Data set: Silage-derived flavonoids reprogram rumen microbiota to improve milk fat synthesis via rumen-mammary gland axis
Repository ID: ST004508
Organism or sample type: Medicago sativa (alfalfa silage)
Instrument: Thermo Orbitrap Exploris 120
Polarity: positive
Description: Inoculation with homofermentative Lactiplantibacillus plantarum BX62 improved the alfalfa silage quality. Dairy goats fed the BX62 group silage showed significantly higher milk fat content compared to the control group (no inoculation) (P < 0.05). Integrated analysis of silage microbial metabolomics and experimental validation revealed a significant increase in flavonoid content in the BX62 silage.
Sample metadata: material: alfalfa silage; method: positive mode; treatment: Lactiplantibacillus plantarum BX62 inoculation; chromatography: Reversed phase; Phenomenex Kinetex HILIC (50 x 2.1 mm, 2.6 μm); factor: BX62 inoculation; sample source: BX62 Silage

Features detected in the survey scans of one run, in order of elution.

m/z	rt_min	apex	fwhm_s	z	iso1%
606.4575	4.98	2.2e6	3	1	46
315.2525	4.98	2.0e6	3	-	-
338.3417	4.98	1.8e6	22	-	-
583.9388	4.98	1.6e6	3	2	35
611.4116	4.98	1.4e6	3	-	-
626.4599	4.98	1.3e6	4	2	73
395.3155	4.99	5.9e6	3	1	18
452.3365	4.99	3.3e6	4	1	38
141.1021	4.99	3.1e6	22	-	-
298.2738	4.99	2.2e6	3	-	-
571.4374	4.99	1.8e6	12	1	33
349.2721	4.99	8.3e6	3	1	18
563.2650	4.99	6.0e6	2	1	35
428.3158	4.99	5.1e6	3	1	31
333.2787	4.99	4.2e6	3	1	23
293.2473	4.99	3.1e6	2	-	-
443.3521	4.99	3.0e6	5	1	29
482.3298	4.99	2.9e6	2	-	-
524.4308	4.99	2.5e6	3	1	46
394.3523	4.99	2.4e6	2	-	-
377.3262	4.99	2.3e6	2	-	-
369.2785	4.99	2.1e6	3	-	-
358.2951	4.99	1.4e6	3	-	-
711.4953	4.99	1.3e6	14	-	-
1029.5256	5.00	6.0e6	4	1	51
366.3728	5.00	6.0e6	2	1	22
653.5706	5.00	5.4e6	2	1	40
411.3104	5.00	4.1e6	2	-	-
213.1848	5.00	2.4e6	2	-	-
337.2736	5.00	2.3e6	5	-	-
399.3082	5.00	2.3e6	3	-	-
400.3415	5.00	2.0e6	3	-	-
227.2003	5.00	1.9e6	2	-	-
253.2160	5.00	1.9e6	2	-	-
239.2003	5.00	1.8e6	2	-	-
489.3565	5.00	1.7e6	2	-	-
507.4042	5.00	1.6e6	2	1	50
649.3011	5.00	1.5e6	1	-	-
199.1690	5.00	1.4e6	3	-	-
372.3474	5.00	1.4e6	2	-	-
461.3622	5.00	1.4e6	2	-	-
189.1636	5.00	1.3e6	4	-	-
685.4805	5.00	1.2e6	10	-	-
728.5225	5.00	1.2e6	10	-	-
447.3836	5.00	1.2e6	2	-	-
625.3013	5.01	8.9e6	2	1	36
473.3601	5.01	5.2e6	4	1	35
604.4451	5.01	2.2e6	2	-	-
422.3845	5.01	2.2e6	3	-	-
502.3788	5.01	2.2e6	2	2	66
562.4301	5.01	1.9e6	2	-	-
567.3889	5.01	1.6e6	3	-	-
960.6812	5.01	1.4e6	2	-	-
553.4116	5.01	1.4e6	2	2	91
584.4747	5.01	1.3e6	5	-	-
1020.7768	5.02	2.0e6	3	1	71
628.5007	5.02	1.6e6	3	-	-
578.2506	5.03	3.3e6	4	-	-
631.2330	5.03	2.1e6	3	-	-
1025.7306	5.03	1.9e6	3	1	58
916.6533	5.03	1.9e6	3	1	51
802.5881	5.03	1.7e6	3	-	-
877.5874	5.04	2.7e6	2	-	-
148.4439	5.04	2.6e6	5	-	-
148.3210	5.04	1.9e6	5	-	-
589.4273	5.04	1.6e6	2	-	-
763.5201	5.04	1.8e6	3	-	-
872.6292	5.05	4.2e6	3	1	46
612.2923	5.05	2.2e6	4	-	-
828.6049	5.06	9.1e6	3	1	46
833.5581	5.06	5.2e6	2	1	45
758.5603	5.06	2.9e6	3	1	37
313.2732	5.06	1.6e6	3	-	-
1188.5503	5.06	1.4e6	4	-	-
665.3329	5.06	6.9e6	3	1	49
623.2846	5.06	5.9e6	3	1	39
593.3736	5.06	5.3e6	4	-	-
719.4908	5.06	3.5e6	2	1	35
383.2943	5.06	2.9e6	4	1	30
595.2305	5.06	2.6e6	5	-	-
455.3729	5.06	2.2e6	2	-	-
567.4600	5.06	2.1e6	5	-	-
414.3570	5.06	2.0e6	3	1	34
540.4449	5.06	1.9e6	5	-	-
633.4674	5.06	1.8e6	3	2	61
856.6368	5.06	1.8e6	2	-	-
579.2548	5.06	1.8e6	7	-	-
684.5016	5.06	1.6e6	2	-	-
811.5812	5.06	1.5e6	2	-	-
325.2733	5.07	8.2e6	3	1	27
789.5343	5.07	6.9e6	3	1	61
714.5364	5.07	5.7e6	2	1	48
102.0911	5.07	3.3e6	2	-	-
812.6130	5.07	3.1e6	2	1	49
1030.5278	5.07	2.9e6	5	-	-
767.5485	5.07	2.5e6	3	-	-
496.4190	5.07	2.1e6	3	-	-
399.2893	5.07	2.0e6	3	-	-
501.3776	5.07	1.5e6	5	-	-
418.3313	5.07	1.4e6	3	-	-
